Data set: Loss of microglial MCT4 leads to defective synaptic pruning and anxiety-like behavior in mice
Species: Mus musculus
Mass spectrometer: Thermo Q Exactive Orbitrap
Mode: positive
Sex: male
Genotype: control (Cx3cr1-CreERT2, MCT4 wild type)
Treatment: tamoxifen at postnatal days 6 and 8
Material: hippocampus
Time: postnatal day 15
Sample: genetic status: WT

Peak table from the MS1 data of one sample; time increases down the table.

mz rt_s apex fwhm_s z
314.269 127 4.1e3 4 -
733.612 127 3.9e3 5 -
190.912 127 3.5e3 3 -
208.040 127 2.5e3 13 -
276.199 127 2.5e3 5 -
81.521 127 2.5e3 6 -
217.105 127 8.9e3 5 -
173.079 127 7.4e3 5 -
260.168 127 5.0e3 3 -
163.991 127 3.2e3 15 -
113.071 128 2.6e4 2 -
117.066 128 9.8e3 3 -
364.358 128 3.6e3 3 -
268.228 128 3.5e3 3 -
123.049 128 3.2e3 5 -
374.319 128 2.8e3 5 -
146.981 129 1.6e5 5 -
122.547 129 2.7e4 5 -
223.064 129 2.1e4 3 -
814.533 129 9.0e3 5 -
278.248 129 8.7e3 2 -
233.111 129 7.9e3 2 -
343.296 129 7.3e3 5 -
84.731 129 5.6e3 2 -
338.342 129 5.4e3 5 -
727.545 129 3.4e3 6 -
84.395 129 3.3e3 2 -
433.725 129 3.2e3 7 -
81.729 129 2.8e3 2 -
120.026 129 2.5e3 3 -
265.159 129 8.6e3 2 -
143.061 129 2.7e3 9 -
341.251 129 2.3e3 3 -
111.021 130 1.3e4 4 -
299.259 130 4.8e3 3 -
294.243 130 3.9e3 4 -
154.990 131 6.8e4 4 -
311.201 131 4.4e3 2 -
146.981 132 2.2e5 3 -
84.058 132 2.0e4 3 -
186.186 132 4.9e3 2 -
111.522 132 2.4e3 8 -
76.039 133 2.3e4 18 -
89.507 133 1.6e4 4 -
297.197 133 4.0e3 4 -
279.232 133 3.5e3 8 -
295.170 133 2.6e3 2 -
267.174 133 2.1e4 3 1
281.190 133 2.1e4 3 -
316.228 133 1.2e4 2 -
251.180 133 9.2e3 3 -
354.319 133 4.2e3 5 -
105.042 134 1.7e5 7 -
280.264 134 1.0e5 2 1
84.508 134 3.9e4 3 -
90.977 134 1.6e4 7 -
263.237 134 6.1e3 3 -
815.541 134 3.4e3 7 -
100.076 134 2.7e3 4 -
68.993 134 2.4e3 6 -
342.337 134 5.2e3 4 -
295.227 134 4.5e3 3 -
546.362 134 2.5e3 6 -
154.990 135 6.5e4 14 -
102.034 135 7.4e3 9 -
385.347 135 6.9e3 3 -
274.873 135 6.6e3 7 -
90.177 135 5.4e3 6 -
84.284 135 5.3e3 5 -
144.976 135 5.2e3 6 -
87.399 135 4.9e3 6 -
84.731 135 3.9e3 4 -
78.503 135 3.6e3 4 -
318.241 135 3.5e3 3 -
850.559 135 3.0e3 11 -
397.253 135 2.5e3 4 -
709.548 135 2.3e3 18 -
146.981 135 2.9e5 4 -
163.076 135 7.6e4 2 -
296.259 135 6.0e4 2 1
343.154 135 3.7e4 2 -
365.136 135 3.5e4 2 -
122.925 135 2.0e4 6 -
360.181 135 1.9e4 2 -
381.110 135 1.2e4 2 -
482.325 135 1.2e4 18 1
118.065 135 7.5e3 3 -
88.112 135 5.2e3 5 -
144.988 135 3.9e3 4 -
118.123 135 3.2e3 4 -
237.164 135 3.0e3 4 -
206.886 135 2.8e3 5 -
136.048 135 2.8e3 5 -
112.896 135 2.7e3 5 -
118.032 135 2.5e3 11 -
879.573 135 2.3e3 6 -
557.095 136 4.0e4 7 1
536.166 136 2.2e4 6 -
541.121 136 5.9e3 5 -
519.139 136 4.1e3 7 1
174.938 136 2.7e3 7 -
532.385 137 1.3e4 2 -
538.163 137 6.4e3 6 -
78.503 137 2.6e3 4 -
226.217 137 2.1e4 2 -
356.280 138 1.1e4 2 -
537.166 138 8.6e3 6 -
89.507 139 1.3e4 7 -
237.661 139 4.3e3 3 -
321.316 139 6.1e3 4 -
546.375 139 5.2e3 2 -
568.388 139 4.0e3 2 -
524.361 140 1.0e4 2 -
522.356 140 9.9e3 19 -
502.348 140 6.7e3 2 -
265.159 140 4.4e3 3 -
84.731 140 3.8e3 4 -
480.336 140 5.4e3 2 -
84.284 140 5.2e3 4 -
744.494 140 2.3e3 8 -
798.541 141 1.8e4 3 1
83.058 141 1.3e4 8 -
770.511 141 1.0e4 5 -
105.954 141 8.2e3 4 -
398.327 141 4.4e3 17 -
132.035 141 3.2e3 31 -
144.982 141 7.0e5 4 -
146.981 141 3.1e5 2 -
84.508 141 4.2e4 6 -
367.336 141 3.0e4 3 1
103.955 141 2.1e4 4 -
242.926 141 8.7e3 3 -
258.900 141 8.0e3 4 -
274.873 141 7.7e3 4 -
738.508 141 7.5e3 20 1
375.215 141 6.1e3 5 -
173.079 141 5.9e3 6 -
256.152 141 5.5e3 4 -
226.952 141 5.2e3 5 -
299.258 141 4.6e3 4 -
87.398 141 4.3e3 8 -
155.155 141 3.6e3 5 -
410.849 141 3.5e3 13 -
78.503 141 3.4e3 5 -
650.440 141 3.1e3 6 -
147.978 141 3.0e3 14 -
326.887 141 2.9e3 5 -
408.363 141 2.6e3 4 -
124.087 142 8.8e4 14 -
298.274 142 2.9e4 3 -
280.264 142 2.5e4 2 -
140.082 142 1.9e4 3 -
109.023 142 1.2e4 15 -
283.263 142 7.3e3 4 -
722.507 142 7.3e3 2 -
523.359 142 3.5e3 19 -
83.058 142 1.4e4 7 -
305.269 142 9.2e3 2 -
322.296 142 7.7e3 3 -
261.243 142 2.5e3 3 -
327.251 142 2.5e3 2 -
153.091 143 3.7e3 3 -
170.118 143 3.3e3 3 -
142.123 143 2.3e3 15 -
104.107 143 6.1e4 7 -
590.427 143 1.5e4 2 -
83.058 143 1.5e4 3 -
84.057 143 1.4e4 9 -
546.400 143 1.4e4 3 -
634.453 143 9.7e3 3 -
327.272 143 9.4e3 16 1
296.212 143 8.9e3 9 -
278.248 143 7.3e3 3 -
84.284 143 6.0e3 4 -
88.112 143 4.9e3 4 -
84.731 143 4.1e3 5 -
78.503 143 3.7e3 5 -
728.604 143 2.6e3 7 -
866.529 143 2.6e3 7 -
857.588 143 2.5e3 11 -
342.861 143 2.5e3 16 -
87.510 143 2.4e3 7 -
502.374 144 6.7e3 2 -
458.348 144 6.3e3 2 -
414.322 144 4.2e3 2 -
84.508 145 2.9e4 2 -
172.134 145 9.3e3 3 -
370.296 145 3.6e3 3 -
69.045 145 2.9e4 13 -
102.034 145 5.2e3 7 -
81.617 145 4.5e3 8 -
526.293 146 7.0e4 4 1
106.951 146 7.4e3 4 -
90.177 146 4.9e3 7 -
84.064 146 5.1e4 2 -
170.097 147 1.9e5 21 -
84.508 147 4.1e4 3 -
818.562 147 5.3e3 10 -
224.989 147 2.8e3 10 -
554.288 147 7.4e4 3 1
84.506 147 9.0e3 4 -
173.079 147 5.2e3 9 -
397.253 147 3.0e3 6 -
105.042 148 1.8e5 8 -
228.232 148 8.5e4 2 1
86.097 148 2.6e4 3 -
84.057 148 1.7e4 3 -
394.286 148 1.2e4 2 -
242.926 148 7.4e3 3 -
330.228 148 5.1e3 3 -
144.988 148 4.4e3 4 -
494.327 148 4.0e3 3 -
824.557 148 3.2e3 4 1
838.538 148 2.7e3 5 1
89.507 148 1.0e4 8 -
448.342 148 9.8e3 7 1
307.212 148 3.6e3 2 -
132.048 149 3.4e3 7 -
87.174 149 2.6e3 5 -
464.316 149 2.4e3 5 -
816.555 150 2.7e4 18 1
78.503 150 4.5e3 6 -
84.395 150 3.4e3 6 -
254.248 150 5.0e5 2 1
367.336 150 1.6e5 4 1
84.619 150 2.2e4 5 -
174.128 150 8.8e3 2 -
684.203 150 7.8e3 5 1
84.284 150 6.6e3 6 -
778.538 150 5.6e3 17 -
87.399 150 5.3e3 6 -
84.731 150 4.6e3 4 -
265.159 150 4.4e3 5 -
85.393 150 3.6e3 5 -
580.361 150 3.1e3 26 -
92.732 150 2.8e3 9 -
285.258 150 2.5e3 3 -
226.181 150 2.5e3 9 -
81.729 150 2.5e3 6 -
450.301 151 3.9e3 3 -
384.348 151 2.3e3 14 -
90.055 151 2.3e3 9 -
124.087 151 7.4e4 7 -
140.082 151 7.0e4 4 -
81.045 151 6.7e4 2 -
113.071 151 5.3e4 2 -
76.039 151 2.2e4 13 -
117.066 151 9.3e3 2 -
97.076 151 6.4e3 2 -
75.055 151 4.9e3 4 -
166.098 151 3.0e3 5 -
120.056 151 2.7e3 17 -
144.982 152 5.6e5 4 -
502.293 152 5.1e4 4 1
379.300 152 3.5e3 3 -
87.174 152 2.6e3 4 -
394.242 152 2.3e3 13 -
385.253 152 2.3e3 6 -
526.293 153 1.8e5 4 1
530.288 153 4.0e4 3 1
84.284 153 6.7e3 5 -
84.731 153 5.2e3 3 -
85.393 153 5.2e3 3 -
78.503 153 4.4e3 6 -
779.541 153 3.8e3 2 -
548.275 153 3.3e3 4 -
85.505 153 2.6e3 6 -
280.264 153 1.5e5 2 1
83.058 153 1.1e4 2 -
263.237 153 9.2e3 2 -
84.064 154 6.1e4 3 -
242.248 154 2.4e4 2 -
424.363 154 1.1e4 3 -
468.390 154 7.2e3 2 -
336.327 154 6.2e3 3 -
105.111 154 3.9e3 5 -
760.528 154 3.8e3 3 -
761.661 154 3.6e3 4 -
85.505 154 3.5e3 2 -
83.067 154 3.0e3 12 -
746.514 154 2.5e3 7 -
420.764 154 2.4e3 3 -
745.593 154 2.3e3 28 -
74.071 155 3.8e4 2 -
380.338 155 7.0e3 2 -
101.075 155 3.0e3 8 -
379.336 155 2.6e3 4 -
116.071 155 2.5e3 7 -
144.982 155 5.8e5 3 -
319.285 155 9.3e3 3 -
102.034 155 4.2e3 4 -
415.358 155 3.1e3 3 -
362.343 155 2.7e3 3 -
305.248 156 4.2e4 2 -
397.347 156 1.4e4 4 1
848.558 156 8.8e3 4 -
342.337 156 8.4e3 3 -
359.167 156 7.4e3 2 -
81.988 156 3.0e3 6 -
744.495 156 2.9e3 5 -
368.353 156 2.9e3 3 -
86.097 156 3.2e4 4 -
85.504 156 3.7e3 3 -
81.729 156 2.6e3 6 -
415.262 156 2.3e3 4 -
74.071 157 4.6e4 2 -
228.233 157 8.7e3 2 -
152.022 157 7.2e3 2 -
207.018 157 4.3e3 6 -
352.322 157 3.9e3 3 -
152.047 157 2.5e3 20 -
130.050 157 2.4e3 17 -
92.732 157 2.4e3 5 -
729.524 157 2.3e3 9 -
101.071 157 3.9e5 28 -
83.053 157 2.7e3 17 -
104.071 157 2.5e3 20 -
256.264 158 2.2e4 2 -
860.616 158 3.2e3 25 -
81.617 158 7.2e3 15 -
87.399 158 6.5e3 10 -
78.503 158 5.3e3 7 -
85.505 158 4.3e3 4 -
84.395 158 3.2e3 9 -
414.254 158 2.5e3 7 -
333.300 158 2.4e3 9 -
144.982 159 7.1e5 5 -
502.293 159 1.5e5 5 1
268.264 159 9.7e4 2 1
300.290 159 2.9e4 2 -
771.514 159 7.0e3 3 -
354.319 159 6.0e3 3 -
326.887 159 3.9e3 12 -
524.275 159 3.3e3 4 -
342.861 159 3.2e3 14 -
796.620 159 2.3e3 29 -
111.520 159 1.5e4 4 -
107.070 159 3.4e3 16 -
84.064 160 1.5e5 18 -
124.087 160 1.2e5 13 -
110.020 160 1.1e5 5 -
114.066 160 7.7e4 5 -
86.097 160 2.9e4 5 -
79.990 160 2.9e4 5 -
190.912 160 5.7e3 9 -
94.065 160 4.5e3 5 -
132.035 160 3.6e3 9 -
840.641 160 2.4e3 12 -
105.042 160 2.9e5 15 1
69.045 160 6.8e4 2 -
122.925 160 2.3e4 5 -
84.057 160 2.2e4 3 -
90.977 160 1.8e4 5 -
102.091 160 1.8e4 13 -
326.306 160 1.6e4 2 -
730.595 160 1.5e4 21 -
258.900 160 1.0e4 5 -
106.951 160 9.4e3 4 -
102.066 160 8.5e3 35 -
747.610 160 8.2e3 30 -
176.056 160 5.4e3 17 -
87.174 160 3.2e3 10 -
92.732 160 2.9e3 3 -
412.242 160 2.5e3 16 -
843.570 160 2.4e3 12 -
866.529 160 2.3e3 16 -
849.560 161 4.2e3 14 -
556.304 161 4.1e3 3 -
815.634 161 3.0e3 10 -
810.602 162 3.8e5 30 -
170.097 162 3.0e5 15 -
768.555 162 2.7e5 20 1
734.569 162 2.1e5 21 -
153.139 162 1.0e5 15 -
759.574 162 1.0e5 25 -
110.020 162 9.9e4 3 -
787.605 162 8.6e4 27 -
104.107 162 8.2e4 5 -
84.508 162 7.3e4 18 -
812.610 162 6.7e4 27 1
785.589 162 4.1e4 25 -
103.955 162 3.8e4 5 -
798.542 162 3.6e4 5 1
223.989 162 3.5e4 34 -
84.619 162 3.5e4 11 -
81.393 162 3.1e4 27 -
763.596 162 3.1e4 30 1
783.572 162 2.8e4 19 -
76.039 162 2.5e4 4 -
564.536 162 2.4e4 8 -
90.065 162 2.0e4 30 -
746.606 162 1.9e4 18 -
731.607 162 1.9e4 19 -
804.555 162 1.6e4 18 -
838.632 162 1.6e4 16 -
746.570 162 1.5e4 20 1
184.074 162 1.4e4 11 -
105.954 162 1.4e4 10 -
708.546 162 1.4e4 21 -
85.393 162 1.3e4 18 -
